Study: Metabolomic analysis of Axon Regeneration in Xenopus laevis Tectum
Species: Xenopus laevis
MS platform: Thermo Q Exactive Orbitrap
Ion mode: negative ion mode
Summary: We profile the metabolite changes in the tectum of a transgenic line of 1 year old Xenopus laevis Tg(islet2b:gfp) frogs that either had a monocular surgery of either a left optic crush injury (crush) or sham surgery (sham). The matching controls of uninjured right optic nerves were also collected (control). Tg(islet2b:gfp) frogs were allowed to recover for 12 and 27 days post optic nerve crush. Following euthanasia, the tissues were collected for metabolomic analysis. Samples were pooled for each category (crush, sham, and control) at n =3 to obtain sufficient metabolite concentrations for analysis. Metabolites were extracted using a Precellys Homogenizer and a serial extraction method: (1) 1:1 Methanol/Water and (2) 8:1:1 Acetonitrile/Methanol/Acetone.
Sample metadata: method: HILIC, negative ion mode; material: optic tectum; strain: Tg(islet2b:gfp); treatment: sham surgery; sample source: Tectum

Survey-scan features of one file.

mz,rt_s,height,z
91.002,450,5.9e7,-
89.023,450,2.9e6,-
116.920,451,7.6e5,1
91.002,453,5.6e7,-
112.984,453,7.4e6,-
91.002,455,5.1e7,-
91.002,457,5.7e7,-
91.002,458,5.5e7,-
89.023,458,2.5e6,-
144.923,461,7.4e6,1
112.984,461,6.8e6,-
134.894,461,5.3e6,-
99.925,461,2.7e6,-
116.927,461,1.6e6,-
145.923,461,8.3e5,1
116.920,461,7.7e5,1
91.002,462,5.2e7,-
115.920,462,6.5e6,-
136.891,462,1.8e6,-
134.894,464,5.4e6,-
91.002,469,5.5e7,-
115.920,469,4.2e6,-
134.894,469,3.1e6,-
91.002,473,5.3e7,-
115.920,475,4.1e6,-
172.087,476,1.6e7,-
112.985,477,6.1e6,-
91.002,478,5.6e7,-
91.002,480,5.3e7,-
172.087,483,2.3e7,-
144.923,483,8.8e6,1
134.894,483,8.2e6,-
115.920,483,8.1e6,-
136.891,483,2.5e6,-
145.923,483,9.9e5,1
116.920,483,9.3e5,-
135.894,483,9.3e5,1
132.922,483,8.5e5,-
112.985,484,6.7e6,-
91.002,485,5.5e7,-
91.002,492,5.4e7,-
172.087,496,2.0e7,-
99.925,496,2.0e6,-
116.927,496,2.0e6,-
82.953,496,7.8e5,-
91.002,499,5.2e7,1
112.985,500,5.2e6,-
112.985,502,5.3e6,-
91.002,505,5.1e7,-
172.087,508,1.2e7,-
91.002,515,5.0e7,-
91.002,518,5.0e7,-
115.920,520,4.0e6,-
172.087,521,1.6e7,-
144.923,521,5.1e6,1
115.920,521,4.6e6,-
134.894,521,4.4e6,-
136.891,521,1.4e6,-
106.040,526,9.1e5,-
116.927,527,1.5e6,-
172.087,529,1.3e7,-
115.920,529,4.0e6,-
99.925,529,8.4e5,-
91.002,530,4.7e7,1
91.002,532,4.5e7,1
92.006,532,1.0e6,1
106.040,532,9.0e5,1
105.018,532,8.6e5,-
91.002,535,4.6e7,1
158.978,535,1.5e6,-
91.002,537,4.8e7,-
112.985,537,4.6e6,-
91.002,543,4.5e7,1
172.087,544,1.4e7,-
134.894,544,4.9e6,-
112.985,544,4.3e6,-
116.927,544,1.5e6,-
112.985,548,5.0e6,-
91.002,549,4.7e7,1
158.978,549,1.8e6,1
105.018,549,1.3e6,-
106.040,549,9.1e5,-
172.994,553,1.1e6,1
105.018,560,1.2e6,-
172.087,562,1.2e7,-
115.920,562,3.4e6,-
136.891,562,9.5e5,-
116.927,563,1.5e6,-
106.040,564,8.6e5,-
91.002,566,4.5e7,-
112.985,566,3.9e6,-
105.018,569,1.3e6,-
172.087,570,1.1e7,-
134.894,570,3.5e6,-
91.002,571,4.0e7,-
106.040,572,1.3e6,-
91.002,573,4.1e7,-
105.018,573,1.2e6,-
91.002,575,3.7e7,-
115.920,575,3.1e6,-
91.002,577,4.2e7,1
172.087,579,1.4e7,-
144.923,579,4.2e6,-
194.905,579,1.0e6,-
99.925,579,7.5e5,-
91.002,580,4.3e7,1
91.002,582,4.3e7,1
112.985,588,3.9e6,-
115.920,588,3.7e6,-
91.002,590,3.6e7,1
158.978,590,9.9e5,-
140.985,590,9.5e5,1
208.934,590,9.3e5,-
188.971,593,1.0e6,-
172.087,595,1.1e7,-
91.002,596,4.1e7,-
91.002,597,3.5e7,-
91.002,599,4.0e7,-
106.040,604,1.6e6,-
158.978,604,7.4e5,-
91.002,605,3.7e7,-
91.002,608,4.1e7,-
112.985,608,5.0e6,-
105.018,608,2.0e6,1
106.040,608,1.9e6,1
91.002,612,3.9e7,-
106.040,614,1.9e6,-
112.985,615,3.1e6,-
134.894,615,7.8e5,-
172.087,616,8.2e6,-
174.955,624,3.8e6,1
188.971,624,2.8e6,-
116.928,624,1.1e6,-
91.002,625,3.8e7,1
172.087,626,7.0e6,-
106.040,629,1.6e6,-
105.018,629,1.2e6,-
172.087,632,6.3e6,-
115.920,632,1.5e6,-
91.002,636,3.7e7,-
106.040,637,1.4e6,-
91.002,644,3.8e7,-
91.002,649,3.4e7,-
112.985,651,3.3e6,-
202.987,651,9.9e5,1
172.087,655,1.0e7,-
112.985,656,2.8e6,-
208.064,656,7.8e5,-
91.002,657,3.4e7,-
91.002,658,2.4e7,-
112.985,658,3.9e6,-
91.002,660,3.4e7,-
172.087,661,1.0e7,-
91.002,667,3.4e7,1
91.002,670,3.4e7,1
106.040,670,4.5e6,-
91.002,673,3.5e7,-
83.024,673,9.9e5,1
208.064,678,8.5e5,-
91.002,679,2.8e7,-
112.985,680,2.9e6,-
106.040,680,2.9e6,1
106.040,681,3.5e6,1
83.024,681,8.5e5,-
172.087,682,1.4e7,-
115.920,683,1.3e6,-
91.002,684,3.4e7,1
91.002,687,3.0e7,-
91.002,689,3.1e7,-
170.833,689,9.4e5,-
208.934,691,1.0e6,-
105.018,692,1.7e6,-
172.087,693,2.2e7,-
134.894,693,2.8e6,-
115.920,693,2.1e6,-
144.923,693,2.1e6,-
170.833,693,1.4e6,1
168.836,693,9.7e5,-
136.891,693,9.2e5,-
132.867,693,8.9e5,-
82.953,694,9.0e5,-
165.837,694,8.2e5,-
163.840,694,8.0e5,-
91.002,697,2.5e7,-
105.018,697,2.3e6,-
132.867,697,1.8e6,-
160.841,697,1.4e6,-
134.864,697,1.1e6,-
127.000,697,8.8e5,-
170.833,698,1.1e6,-
91.002,700,3.1e7,-
112.985,700,2.5e6,-
106.040,700,1.0e6,-
132.867,701,2.4e6,-
162.838,701,2.1e6,-
134.864,701,1.3e6,-
134.865,701,8.5e5,-
91.002,703,2.8e7,-
134.894,704,4.7e6,-
136.891,704,1.4e6,-
106.040,705,7.9e5,-
255.822,706,4.2e6,-
257.819,706,4.1e6,-
115.920,707,2.0e6,-
144.923,707,1.9e6,1
259.817,707,1.4e6,-
153.868,707,8.3e5,-
214.135,708,8.9e5,-
91.002,710,2.8e7,1
140.985,710,9.0e5,-
170.833,710,8.9e5,-
91.002,711,3.0e7,1
162.838,711,4.5e6,1
132.867,711,2.5e6,-
174.955,711,1.4e6,-
167.836,711,9.2e5,-
160.841,715,4.7e6,-
134.864,715,2.2e6,-
82.953,715,2.0e6,-
164.836,715,1.5e6,-
134.865,715,1.2e6,-
134.894,717,1.6e6,-
112.985,719,3.7e6,-
172.087,721,4.3e7,-
140.985,721,9.7e5,-
160.841,722,6.3e6,-
162.838,722,6.0e6,-
136.862,722,1.8e6,-
174.955,722,9.6e5,-
91.002,723,2.4e7,-
132.867,723,5.8e6,-
134.864,723,3.1e6,-
105.018,723,2.0e6,-
188.971,723,1.5e6,1
127.000,723,1.0e6,-
202.987,723,8.0e5,-
162.838,727,7.7e6,1
160.841,728,8.1e6,-
132.867,728,6.9e6,-
105.018,728,1.7e6,-
134.864,730,2.0e6,-
82.953,730,1.9e6,-
172.087,731,5.8e7,-
134.894,732,1.4e6,-
144.923,732,9.0e5,-
112.985,733,3.3e6,-
105.018,733,1.6e6,-
134.864,734,2.6e6,-
134.894,737,1.2e6,-
106.040,738,1.4e6,1
160.841,739,6.8e6,-
134.864,739,2.5e6,-
164.835,739,2.0e6,-
134.865,739,1.4e6,-
127.000,739,1.1e6,1
202.987,739,9.1e5,1
91.002,740,2.1e7,-
134.894,741,7.8e5,-
201.802,744,9.3e5,-
106.040,745,1.3e6,-
160.841,747,2.5e6,-
127.000,747,9.1e5,-
255.822,748,3.7e6,-
257.819,748,3.6e6,-
162.838,748,2.5e6,-
132.867,748,1.3e6,-
259.817,748,1.2e6,-
91.002,750,2.1e7,-
82.953,750,2.4e6,-
105.018,751,2.1e6,-
84.950,752,9.0e5,-
132.867,753,1.3e6,-
162.838,754,1.6e6,1
167.836,754,1.4e6,-
259.817,754,1.3e6,-
193.815,754,7.5e5,-
172.087,756,7.7e7,-
82.953,756,3.9e6,-
188.897,756,1.8e6,-
84.950,756,1.3e6,-
190.894,756,1.1e6,-
91.002,758,2.1e7,-
105.018,758,1.9e6,-
136.891,758,1.4e6,-
127.000,760,9.1e5,-
105.018,762,2.3e6,-
160.841,762,9.2e5,-
106.040,762,8.3e5,-
197.808,763,1.7e7,1
195.810,763,1.3e7,1
201.802,763,1.7e6,-
116.928,763,1.1e6,-
91.002,764,1.7e7,-
115.920,764,1.9e6,-
160.841,764,8.2e5,-
91.002,765,1.8e7,-
91.002,766,1.9e7,-
105.018,767,2.2e6,-
82.953,768,3.8e6,-
190.894,768,9.4e5,-
91.002,770,1.9e7,-
257.819,770,3.9e6,-
255.822,770,3.8e6,-
167.836,770,2.1e6,-
259.817,770,1.3e6,-
159.844,770,1.2e6,-
127.000,770,1.1e6,-
105.018,772,2.2e6,-
91.002,773,2.1e7,-
91.002,775,1.8e7,-
161.842,776,1.2e6,-
135.894,777,1.1e6,-
134.894,780,9.7e6,-
105.018,781,2.3e6,-
112.985,782,2.7e6,-
82.953,783,2.9e6,-
136.891,784,4.0e6,-
167.836,785,2.6e6,-
153.868,785,9.5e5,-
82.953,787,3.4e6,-
105.018,787,2.2e6,-
91.003,789,1.7e7,-
84.950,791,1.4e6,-
140.912,792,7.5e5,-
82.953,793,2.9e6,-
106.040,793,1.0e6,1
134.894,794,1.6e7,1
172.087,795,8.5e7,-
188.897,795,2.4e6,-
161.842,795,1.7e6,-
135.894,795,1.6e6,1
190.894,795,1.4e6,-
84.950,795,1.4e6,-
92.927,795,9.9e5,-
173.085,795,8.2e5,-
91.002,797,2.0e7,-
105.018,798,2.4e6,1
114.016,798,9.4e5,-
135.894,799,1.3e6,-
172.087,800,6.8e7,-
91.002,803,1.5e7,-
82.953,803,5.9e6,-
84.950,803,1.9e6,-
92.927,804,1.0e6,-
172.087,806,8.5e7,-
134.894,806,1.3e7,-
115.920,806,2.1e6,-
135.894,806,1.4e6,-
105.018,808,2.1e6,-
106.040,809,8.4e5,-
91.002,810,1.6e7,-
140.912,812,9.3e5,-
172.087,815,1.2e8,-
134.894,816,3.1e7,-
197.808,816,1.3e7,1
195.811,816,9.9e6,1
136.891,816,9.4e6,-
167.836,816,6.3e6,-
169.833,816,5.2e6,-
115.920,816,4.7e6,-
144.923,816,4.4e6,-
214.135,816,3.3e6,-
135.894,816,3.2e6,-
159.844,816,2.1e6,-
171.831,816,2.0e6,-
161.842,816,2.0e6,-
153.868,816,1.6e6,-
132.899,816,1.5e6,-
190.894,816,1.5e6,-
201.802,816,1.3e6,-
155.865,816,1.1e6,-
137.891,816,1.1e6,-
162.842,816,9.5e5,-
91.002,817,1.7e7,-
105.018,818,2.5e6,-
91.002,820,1.7e7,-
116.928,820,2.2e6,-
135.894,820,1.2e6,-
172.087,822,6.5e7,-
190.894,823,1.0e6,-
134.894,825,8.7e6,-
172.087,826,7.1e7,-
82.953,828,4.6e6,-
190.894,828,1.0e6,-
105.018,831,2.3e6,-
106.040,831,7.9e5,-
172.087,834,8.7e7,-
132.867,834,1.6e6,-
190.894,834,1.3e6,-
134.864,834,1.0e6,-
116.928,835,2.5e6,-
161.842,835,1.6e6,-
135.894,835,1.3e6,-
106.040,837,7.4e5,1
167.836,838,3.1e6,-
172.087,841,8.7e7,-
134.894,841,1.3e7,-
82.953,841,5.5e6,-
84.950,841,1.8e6,-
159.844,841,1.6e6,-
